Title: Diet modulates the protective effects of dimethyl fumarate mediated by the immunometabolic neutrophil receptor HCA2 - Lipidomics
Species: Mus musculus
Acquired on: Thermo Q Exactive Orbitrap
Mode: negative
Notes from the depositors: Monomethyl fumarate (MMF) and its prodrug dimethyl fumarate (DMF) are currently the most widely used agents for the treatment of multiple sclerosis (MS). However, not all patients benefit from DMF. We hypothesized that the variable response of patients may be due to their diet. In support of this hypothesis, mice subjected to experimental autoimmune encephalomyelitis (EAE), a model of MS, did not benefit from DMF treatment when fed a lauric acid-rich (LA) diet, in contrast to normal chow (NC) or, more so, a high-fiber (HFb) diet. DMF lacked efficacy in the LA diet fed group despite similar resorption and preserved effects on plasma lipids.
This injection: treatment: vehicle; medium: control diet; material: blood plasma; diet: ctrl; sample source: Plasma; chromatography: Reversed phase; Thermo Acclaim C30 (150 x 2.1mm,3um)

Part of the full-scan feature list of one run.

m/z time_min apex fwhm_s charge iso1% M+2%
297.0468 4.24 3.3e4 6 - - -
619.4579 4.26 9.1e4 9 1 53 -
1106.6198 4.26 5.9e4 6 - - -
611.4294 4.26 5.8e4 9 - - -
645.1300 4.26 5.2e4 7 1 55 73
607.4580 4.26 4.1e4 15 - - -
605.2383 4.28 4.6e5 9 1 41 10
396.2176 4.28 3.6e5 7 - - -
627.2202 4.28 2.6e5 7 1 39 -
649.2023 4.28 1.8e5 7 1 45 -
589.4473 4.28 1.8e5 9 1 53 -
673.2263 4.28 1.1e5 7 1 38 -
492.3458 4.28 7.9e4 11 1 36 -
671.1845 4.28 7.1e4 7 - - -
741.2134 4.28 6.5e4 7 1 49 -
552.3673 4.28 6.2e4 9 1 38 -
1168.5248 4.28 6.1e4 4 - - -
972.2229 4.28 6.0e4 6 - - -
1128.6028 4.28 5.1e4 7 - - -
875.5307 4.28 4.7e4 7 1 59 -
739.1717 4.28 3.6e4 14 - - -
710.9802 4.28 3.3e4 30 - - -
299.2588 4.31 1.8e5 9 1 18 -
859.5370 4.31 1.4e5 8 1 64 18
367.2463 4.31 5.0e4 9 - - -
329.2483 4.31 4.2e4 8 - - -
754.0759 4.31 3.5e4 6 - - -
464.3504 4.31 3.2e4 11 - - -
873.5155 4.33 6.3e4 9 1 72 -
1142.6185 4.33 3.4e4 7 - - -
522.3217 4.36 1.4e5 9 1 31 -
922.3162 4.36 1.0e5 21 1 44 -
626.4040 4.36 4.9e4 12 - - -
507.3147 4.36 3.9e4 12 1 43 -
464.3145 4.39 5.2e5 9 1 28 -
494.3617 4.39 5.0e5 11 1 24 7
554.3828 4.39 3.9e5 11 1 33 6
650.3657 4.39 3.7e5 11 1 30 8
718.3533 4.39 2.7e5 11 1 39 9
463.2889 4.39 1.9e5 9 1 35 -
981.1308 4.39 1.8e5 9 1 47 27
481.2991 4.39 1.8e5 8 1 31 -
297.2796 4.39 1.7e5 12 1 21 -
786.3408 4.39 1.7e5 11 1 40 -
854.3283 4.39 1.4e5 11 1 30 -
990.3039 4.39 1.1e5 12 1 30 -
1058.2904 4.39 8.1e4 12 1 28 -
971.1016 4.39 6.2e4 9 1 37 57
966.3425 4.39 5.3e4 9 - - -
1126.2767 4.39 5.3e4 12 1 46 -
622.3704 4.39 5.2e4 11 1 31 -
1017.3520 4.39 4.8e4 15 - - -
532.3018 4.39 4.7e4 8 - - -
830.3682 4.39 4.4e4 9 - - -
1107.3191 4.39 4.3e4 12 1 37 -
1323.7196 4.39 4.2e4 9 - - -
690.3580 4.39 3.8e4 8 - - -
881.3760 4.39 3.8e4 9 - - -
1034.3300 4.39 3.6e4 18 - - -
776.3124 4.39 3.6e4 11 - - -
980.2758 4.39 3.3e4 17 - - -
898.3549 4.39 3.3e4 17 - - -
520.3772 4.39 3.3e4 9 - - -
1255.7307 4.39 3.2e4 9 - - -
912.2871 4.39 3.2e4 11 - - -
998.1208 4.43 6.1e4 9 1 42 -
485.0688 4.43 6.0e4 9 - - -
974.5649 4.43 3.3e4 11 1 70 -
467.3741 4.43 3.2e4 12 - - -
1045.6730 4.46 1.4e5 10 1 53 22
494.3263 4.46 8.9e4 19 - - -
524.3349 4.46 5.3e4 12 1 36 -
466.3309 4.49 2.9e5 10 1 28 -
722.4630 4.49 7.8e4 9 1 39 -
565.4479 4.49 6.9e4 21 1 37 -
776.5154 4.51 1.3e5 9 1 42 16
727.4437 4.51 3.6e4 7 - - -
569.3023 4.56 6.0e4 13 - - -
637.2901 4.56 3.3e4 10 1 32 -
511.3464 4.56 3.3e4 11 1 45 -
452.2786 4.58 4.9e4 10 1 18 -
670.4470 4.58 4.5e4 12 1 44 -
772.9543 4.58 3.2e4 43 - - -
591.4639 4.61 5.3e5 13 1 44 -
613.4462 4.61 1.6e5 10 1 32 -
423.3274 4.61 1.3e5 10 1 39 -
681.4339 4.61 3.5e4 10 1 40 -
749.4212 4.63 3.3e4 9 - - -
477.3048 4.65 6.8e5 12 1 31 4
545.2925 4.65 5.4e4 12 1 48 -
724.8739 4.65 4.3e4 30 - - -
632.9241 4.65 3.9e4 28 - - -
703.5057 4.65 3.3e4 10 - - -
599.2648 4.65 3.1e4 7 - - -
967.5726 4.68 3.7e5 9 1 69 48
1165.6851 4.68 1.5e5 9 1 70 -
929.5805 4.68 1.5e5 14 1 71 -
977.6013 4.68 1.4e5 9 1 56 -
340.2109 4.68 9.9e4 11 - - -
531.2769 4.68 8.9e4 9 1 34 -
1225.7790 4.68 6.3e4 8 - - -
665.3563 4.68 4.8e4 24 1 53 -
459.1956 4.68 4.2e4 7 - - -
917.5796 4.68 4.0e4 7 1 89 -
564.9360 4.68 3.8e4 36 - - -
485.3384 4.68 3.7e4 6 - - -
657.4010 4.68 3.4e4 10 - - -
701.4279 4.68 3.3e4 8 - - -
1027.6621 4.71 4.3e5 10 1 49 16
588.8983 4.71 2.3e5 15 1 14 -
994.5915 4.71 2.2e5 9 1 57 22
323.2203 4.71 1.7e5 8 - - -
594.3960 4.71 1.4e5 8 - - -
255.2331 4.71 1.2e5 8 - - -
656.8861 4.71 1.1e5 19 - - -
602.9137 4.71 1.0e5 13 1 16 -
751.9208 4.71 9.5e4 15 1 20 -
709.4332 4.71 8.1e4 12 1 51 -
819.9083 4.71 7.3e4 12 - - -
932.5993 4.71 7.3e4 11 - - -
475.3276 4.71 6.1e4 10 - - -
1095.6500 4.71 5.8e4 8 - - -
670.9015 4.71 5.4e4 13 - - -
604.8721 4.71 4.3e4 10 - - -
657.9331 4.71 4.3e4 14 - - -
510.8816 4.71 4.1e4 18 - - -
366.9846 4.71 4.0e4 15 - - -
514.8935 4.71 3.7e4 10 - - -
687.3384 4.71 3.2e4 13 - - -
355.1583 4.75 4.1e5 9 1 16 -
315.0416 4.75 4.0e5 15 1 13 -
293.1759 4.75 2.9e5 12 1 17 -
520.9104 4.75 2.7e5 12 1 12 -
341.9995 4.75 1.4e5 15 1 15 -
615.9450 4.75 1.3e5 15 1 21 -
534.9262 4.75 9.8e4 13 - - -
452.9231 4.75 9.4e4 12 - - -
610.3906 4.75 7.0e4 8 - - -
466.9384 4.75 5.7e4 12 - - -
457.0833 4.75 4.2e4 35 - - -
646.8575 4.75 4.1e4 12 - - -
473.2826 4.75 4.1e4 14 - - -
697.9489 4.75 4.1e4 12 - - -
481.3326 4.75 4.0e4 14 - - -
582.8813 4.75 3.9e4 13 - - -
537.9288 4.75 3.5e4 21 - - -
583.4587 4.75 3.5e4 12 - - -
609.3416 4.75 3.3e4 15 - - -
264.1968 4.75 3.3e4 9 - - -
435.3481 4.75 3.3e4 17 - - -
397.2264 4.75 3.2e4 12 - - -
281.2486 4.79 5.5e5 8 1 16 -
361.1634 4.79 3.1e5 14 1 19 -
646.4280 4.79 2.5e5 6 - - -
349.2361 4.79 2.4e5 8 1 19 -
662.4231 4.79 2.1e5 6 1 65 -
515.3296 4.79 1.8e5 10 1 28 -
547.9577 4.79 1.7e5 17 1 20 -
528.3487 4.79 1.7e5 8 - - -
585.4873 4.79 1.6e5 8 - - -
718.4490 4.79 1.5e5 8 - - -
692.4332 4.79 1.4e5 10 - - -
683.9330 4.79 1.3e5 14 - - -
757.1615 4.79 1.1e5 6 - - -
689.1741 4.79 1.1e5 6 - - -
366.2262 4.79 1.1e5 8 1 37 -
947.5901 4.79 9.7e4 10 1 46 -
378.1535 4.79 9.5e4 17 1 29 -
459.3273 4.79 9.1e4 14 - - -
825.1492 4.79 8.7e4 6 - - -
925.4258 4.79 7.9e4 6 - - -
621.1860 4.79 7.5e4 6 - - -
411.2070 4.79 7.0e4 8 - - -
468.1822 4.79 6.7e4 8 - - -
993.4139 4.79 6.3e4 9 - - -
721.4625 4.79 6.3e4 8 - - -
789.4500 4.79 6.0e4 8 - - -
553.1988 4.79 5.9e4 8 - - -
578.8695 4.79 5.6e4 18 - - -
460.3306 4.79 5.3e4 14 - - -
1056.1587 4.79 4.8e4 6 - - -
485.2111 4.79 4.6e4 8 - - -
409.3112 4.79 4.3e4 13 - - -
434.9722 4.79 4.2e4 17 - - -
411.3481 4.79 4.1e4 9 - - -
311.2019 4.79 3.8e4 17 - - -
629.9611 4.79 3.7e4 17 - - -
419.3531 4.79 3.7e4 8 - - -
765.9368 4.79 3.5e4 15 - - -
419.0001 4.79 3.3e4 20 - - -
536.8847 4.79 3.3e4 12 - - -
708.4889 4.82 2.6e5 8 1 44 -
732.3697 4.82 2.1e5 9 1 37 -
562.3883 4.82 2.0e5 9 1 28 -
664.3821 4.82 2.0e5 11 1 40 9
622.4093 4.82 1.9e5 11 1 36 -
800.3573 4.82 1.4e5 9 1 36 -
868.3451 4.82 1.3e5 9 1 34 -
936.3320 4.82 1.2e5 9 1 38 -
311.2957 4.82 1.0e5 11 1 27 -
